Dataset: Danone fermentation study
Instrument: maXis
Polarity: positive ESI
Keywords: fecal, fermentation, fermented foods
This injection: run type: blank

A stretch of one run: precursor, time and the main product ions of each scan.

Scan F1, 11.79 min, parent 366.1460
243.0990/63
256.9388/54
267.3202/44
269.0622/52
284.8776/100
287.8609/44
306.8904/70
311.1425/59
319.8752/48
321.8841/72
322.3854/50
325.0063/59
335.9346/54
339.2691/67

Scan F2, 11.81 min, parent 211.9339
84.9583/5
105.0332/24
106.0380/7
119.9470/5
142.9877/8
143.9931/6
149.0590/100
150.0593/18
154.9415/5
169.0461/6
177.1174/7
186.9164/7
188.9213/10
211.9356/8

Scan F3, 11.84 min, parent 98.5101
80.9747/75
87.0051/69
88.0064/35
96.0104/100

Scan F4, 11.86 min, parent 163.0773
95.0476/7
102.9551/10
104.9569/8
105.0331/61
108.9494/5
117.9774/13
121.0257/7
121.9535/5
140.9769/5
163.0755/100

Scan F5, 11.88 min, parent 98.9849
80.9750/6
87.0041/24
96.0092/11
97.0078/5
98.9842/100

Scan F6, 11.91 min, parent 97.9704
87.0047/100
87.1253/31

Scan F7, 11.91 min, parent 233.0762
77.0385/7
99.9864/8
105.0312/19
136.9341/7
157.0548/9
171.9194/4
178.9965/6
186.9326/7
187.9000/5
197.0141/5
209.0612/7
215.0237/5
222.9778/5
233.0783/100

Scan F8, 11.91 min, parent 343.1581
105.0328/29
106.0326/3
123.0441/5
163.0758/100
164.0781/13
165.0831/6
168.9940/3
239.0094/4
260.9268/3
298.8642/3
312.3796/3
312.8864/3
315.3512/3
318.9054/4

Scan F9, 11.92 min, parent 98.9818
87.0052/14
90.9528/6
96.0092/26
97.0093/5
98.9843/100

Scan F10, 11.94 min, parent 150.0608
105.0042/8
105.0332/100
106.0430/13
128.0218/12
132.0036/28
141.9509/8
146.0278/11
150.0633/98

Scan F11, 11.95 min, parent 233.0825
105.0297/100
154.9456/39
170.9149/61
179.0118/75
188.9224/42
189.9260/61
192.9811/53
194.9588/39
201.0036/44
209.0629/59
211.9220/42
217.1161/54
218.0167/54
218.0695/56

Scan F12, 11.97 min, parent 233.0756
105.0331/3
126.9683/3
186.9379/4
190.9636/4
193.9282/13
195.9742/4
197.0058/5
206.9417/4
211.9475/9
215.0150/6
216.8655/3
229.9223/4
233.0793/100

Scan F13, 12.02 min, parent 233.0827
105.0355/100
154.9464/40
155.9742/29
170.9176/44
183.0357/38
197.0111/66
209.9421/57
212.9487/23
215.0219/29
230.9084/38
230.9916/25

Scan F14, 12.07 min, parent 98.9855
86.9995/5
90.9449/5
96.0081/11
97.0121/8
98.9841/100

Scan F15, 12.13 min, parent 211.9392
105.0340/31
125.9860/8
131.9742/6
149.0593/100
149.9383/6
150.0619/16
154.9889/5
159.0665/7
171.0052/5
188.9271/14
193.9718/10
205.9297/6
206.9256/6
211.9406/10

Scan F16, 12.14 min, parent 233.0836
100.9445/28
117.0686/23
119.9658/22
134.9863/28
185.9567/22
187.8959/21
188.9205/54
193.9313/47
208.9767/23
209.9272/25
210.9353/27
215.0233/100
216.0210/42
225.7447/40

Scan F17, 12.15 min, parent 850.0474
105.0384/9
245.9310/12
247.9326/11
388.9778/9
408.9091/7
439.9491/8
468.2836/8
532.7184/7
543.9541/8
701.8871/10
808.0004/100
809.0007/12
810.0009/9
850.0503/15

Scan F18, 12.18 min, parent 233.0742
105.0350/24
123.0788/6
167.9419/6
188.9170/10
193.9291/11
199.9424/8
209.0613/9
209.9541/5
210.9287/6
211.9420/5
218.0695/10
221.0726/5
230.0843/5
233.0775/100

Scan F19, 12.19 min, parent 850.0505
245.9325/13
335.9552/10
431.9400/14
451.9506/14
573.9713/9
612.9270/10
640.9357/9
646.2827/10
655.9841/16
675.9725/50
746.4159/11
808.0086/100
809.0107/39
850.0599/25

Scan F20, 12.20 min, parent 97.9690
86.0072/14
87.0039/39
90.9494/21
96.0105/100
97.9672/20

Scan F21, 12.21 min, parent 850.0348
266.9205/6
525.4225/7
583.9716/6
655.9778/9
664.0222/8
675.9058/7
742.5143/6
792.4484/7
807.9415/13
808.0024/100
809.0057/12
809.9896/6
837.9126/6
850.0468/31

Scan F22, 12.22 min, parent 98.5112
87.0035/100
90.9492/17
96.0099/87

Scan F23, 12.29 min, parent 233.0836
131.9706/36
160.9919/27
164.0021/34
166.9482/30
181.9421/27
196.9213/36
197.0147/98
198.0189/33
209.0663/100
210.9288/38
211.9480/26
215.0213/74
216.9411/24
221.0868/40

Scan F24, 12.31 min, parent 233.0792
105.0335/34
132.9787/5
134.8913/5
150.0208/6
178.9991/5
188.9255/9
190.8755/4
192.9752/6
197.0083/8
211.9416/10
215.0227/5
218.9345/5
230.0057/6
233.0773/100

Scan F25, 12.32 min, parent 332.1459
105.0342/11
149.0591/100
150.0618/13
152.0690/2
286.8933/4
289.8790/2
316.1115/2

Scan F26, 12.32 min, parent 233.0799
105.0278/7
149.0084/5
150.9843/5
155.1441/4
162.9965/8
191.9753/6
198.1851/5
200.2520/6
209.0625/10
210.0676/6
211.9382/11
218.8171/5
223.0680/5
233.0766/100

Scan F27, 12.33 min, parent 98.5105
80.9756/12
84.9471/10
87.0040/43
88.0059/9
90.9464/10
95.9859/10
96.0088/100

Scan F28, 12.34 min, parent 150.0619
77.0376/10
99.0021/9
105.0331/100
106.0348/32
108.9842/12
128.0187/24
131.9311/9
131.9512/8
132.0013/31
146.0251/11
150.0597/69

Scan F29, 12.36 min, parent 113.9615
85.0828/2
90.9475/36
99.0070/3
100.9436/5
108.9586/11
113.9641/100

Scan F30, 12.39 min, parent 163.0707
75.0451/35
79.9485/23
99.0074/21
105.0309/100
111.9675/20
116.9697/42
119.9736/18

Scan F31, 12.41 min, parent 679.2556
105.0332/6
301.1475/6
337.1044/73
338.1061/26
365.1373/100
366.1403/50
450.0633/8
458.3243/7
468.9355/7
493.0444/8
542.5870/7
622.0089/7
628.4565/7
647.1078/6

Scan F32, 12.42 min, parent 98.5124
80.9726/9
86.0061/17
87.0026/57
88.0079/18
90.9467/15
96.0089/100
97.0064/18

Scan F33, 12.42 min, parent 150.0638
105.0321/100
105.0498/18
106.0349/5
122.0200/6
127.0076/7
128.0216/7
130.9541/6
132.0043/15
136.0144/9
140.9562/21
150.0632/56

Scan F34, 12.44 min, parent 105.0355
77.0402/17
95.0494/23
105.0330/100

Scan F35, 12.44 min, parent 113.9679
89.9512/5
90.9482/100
100.9407/27
102.9592/6
108.9581/34
109.9572/6
112.1234/6

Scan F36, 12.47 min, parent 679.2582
105.0347/4
163.0760/7
198.0441/5
296.3365/5
336.0900/5
337.1051/66
338.1075/12
343.2619/4
365.1349/100
366.1413/28
537.7319/4
553.9110/6
609.2600/5
618.7477/4

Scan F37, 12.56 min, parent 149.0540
77.0395/7
95.0481/13
104.0077/6
105.0341/100
116.9699/10
122.0211/6
140.9555/7
144.9785/7

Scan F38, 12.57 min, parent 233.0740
89.0539/6
105.0328/21
149.0126/7
178.9989/11
188.9247/8
197.0103/8
206.9337/12
207.0570/6
208.9896/6
211.9400/9
215.0212/7
215.1035/7
229.9944/8
233.0768/100

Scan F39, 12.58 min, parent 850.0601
411.9520/8
563.9691/9
601.5535/9
636.7858/9
666.3074/9
675.6763/8
675.9749/12
677.3433/8
730.5678/8
807.9153/11
808.0066/100
809.0090/19
809.6463/8
850.0486/35

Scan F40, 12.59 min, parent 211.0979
104.8740/7
105.0324/25
149.0585/100
150.0591/10
151.0399/7
152.9025/5
164.9655/5
168.0096/6
170.9131/5
187.9063/6
193.0835/6
193.9413/8
197.0119/5
199.0235/8

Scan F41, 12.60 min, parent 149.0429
95.0491/8
105.0328/100
122.0185/6
130.9665/7
132.0036/7
140.9510/5

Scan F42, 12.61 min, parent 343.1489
105.0329/23
106.0469/3
150.0645/3
163.0751/100
164.0808/20
219.0165/2
244.8787/3
255.0299/2
278.1232/2
283.8812/2
286.3489/2
306.0278/3
311.8719/2

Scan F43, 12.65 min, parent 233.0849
105.0330/100
144.9779/14
157.0313/14
172.9510/16
192.9049/15
193.9218/10
197.0104/12
200.9238/17
209.9427/24
211.9343/37
212.9505/15
215.0208/33
218.0959/10

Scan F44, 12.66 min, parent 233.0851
105.0337/100
131.0028/40
160.9879/67
180.9056/40
186.9999/52
196.9230/43
197.0177/48
204.9412/44
209.0714/86
209.9413/40
215.0290/76
218.0722/87
219.0145/54
221.0763/44

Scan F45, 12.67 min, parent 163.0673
84.9587/8
95.0475/8
104.8652/9
105.0059/8
105.0333/100
118.9412/6
127.0338/10
131.9557/10
132.1048/6
135.9473/7
159.9718/8

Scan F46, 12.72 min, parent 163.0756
95.0451/14
99.9869/16
105.0121/9
105.0345/100
106.0199/17
107.0723/16
116.9665/19
130.9422/16
141.9540/12
143.0025/11

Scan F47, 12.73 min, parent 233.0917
105.0319/49
164.9468/13
173.9283/14
181.0380/23
188.9910/16
189.0412/19
191.9490/13
199.7915/12
209.0647/100
218.0723/38
230.8411/14

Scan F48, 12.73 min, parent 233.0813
105.0341/15
178.9809/5
186.1546/3
191.9413/4
197.0085/3
209.0573/6
209.9457/3
210.0647/3
211.9394/5
214.9936/3
215.0205/6
216.0308/3
229.9589/3
233.0786/100

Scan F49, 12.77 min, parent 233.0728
105.0299/54
162.9697/18
169.1580/24
169.9844/21
173.9226/19
178.9872/19
190.8764/25
193.9380/24
197.0082/20
209.0645/100
209.9526/22
210.9487/16
211.9391/41
215.0224/62

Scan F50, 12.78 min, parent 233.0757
105.0347/10
162.9011/4
172.9557/4
188.9187/4
193.9281/3
197.0134/3
200.9258/3
204.0201/3
204.9455/3
209.0668/3
211.9344/4
215.0243/8
218.0703/3
233.0786/100

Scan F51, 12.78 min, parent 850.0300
129.0514/8
145.0900/9
175.9865/11
389.1441/9
409.9422/8
543.9664/21
552.0156/10
664.6396/8
675.9729/12
676.3093/8
807.9348/8
808.0007/100
808.9426/8
808.9829/9

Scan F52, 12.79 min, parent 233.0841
105.0316/100
106.0366/35
163.0457/25
178.9767/19
186.9221/22
190.9028/23
193.9129/20
194.8502/16
197.0146/54
207.0429/20
209.0738/31
210.9586/39
215.0211/47

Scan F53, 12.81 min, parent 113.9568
84.9601/7
90.9479/100
91.9489/8
97.0639/6
98.9462/11
100.9407/34
108.9567/36

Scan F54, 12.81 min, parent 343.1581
79.0542/2
105.0331/18
120.9266/3
123.0863/3
161.0024/4
163.0745/100
164.0786/23
205.0506/3
220.8708/2
225.9089/2
280.8942/3
281.8730/2
295.8645/2

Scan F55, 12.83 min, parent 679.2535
266.1093/5
337.1046/65
338.1122/18
365.1358/100
366.1331/9
367.1369/6
367.8211/4
426.8553/8
503.7289/5
529.1948/4
534.8268/5
540.5980/4
579.9597/5
660.5602/5

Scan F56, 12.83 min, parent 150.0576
88.8737/9
95.0495/9
105.0337/100
105.9616/6
106.0375/10
132.0038/8
140.9725/8

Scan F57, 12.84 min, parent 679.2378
308.8709/3
337.1050/68
338.1099/9
365.1364/100
366.1347/25
367.0565/4
505.8558/4
583.0502/4
584.6930/3
584.8983/4
596.1122/4
607.3872/4
634.7464/3
658.9366/4

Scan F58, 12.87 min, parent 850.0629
172.9482/8
228.9107/8
365.1352/9
431.9471/9
552.0117/6
618.7300/9
621.7858/8
635.5764/9
671.3141/7
675.9766/14
726.2455/7
807.9952/100
808.9941/13
809.0255/16

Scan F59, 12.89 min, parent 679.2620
337.1038/54
338.1094/12
365.1397/100
366.0985/6
366.1415/33
404.8317/4
495.4687/5
541.0007/5
557.2734/5
561.1263/7
596.5418/5
597.9492/4
613.9295/4
614.7498/6

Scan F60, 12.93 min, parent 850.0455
369.1342/9
528.6197/12
533.0201/9
560.7034/14
675.9727/12
697.0009/10
747.7043/10
752.6118/10
778.3516/12
807.0057/9
807.2055/11
808.0018/100
809.0021/28
850.0470/42

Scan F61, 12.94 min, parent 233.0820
81.0680/4
105.0325/13
129.9802/7
163.0767/5
173.9877/7
179.0018/6
179.1090/5
180.9891/7
209.0242/7
209.0676/11
209.9478/5
210.9532/4
215.0204/12
233.0794/100

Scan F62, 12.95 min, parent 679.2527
172.9483/5
184.9987/5
337.1028/52
338.1100/18
339.1093/9
351.8663/5
365.1362/100
366.1367/12
367.1460/11
371.0573/5
425.1993/5
538.7206/5
556.6422/6
604.7148/5

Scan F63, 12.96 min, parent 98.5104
77.9967/14
87.0050/100
90.9482/8
91.9443/10
96.0096/79

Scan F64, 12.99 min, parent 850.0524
192.9548/8
327.0569/9
448.7673/8
563.9720/11
594.0950/8
621.4912/12
656.9834/9
675.8713/11
675.9621/11
807.8661/11
808.0006/100
808.9938/20
809.9997/12
850.0411/34

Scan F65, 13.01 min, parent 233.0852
81.0689/12
105.0303/89
170.9135/28
176.9394/16
190.9586/12
206.9096/13
209.0642/100
209.9504/14
210.0679/22
210.9463/22
210.9803/19
215.0233/14
221.0768/28
228.9628/13
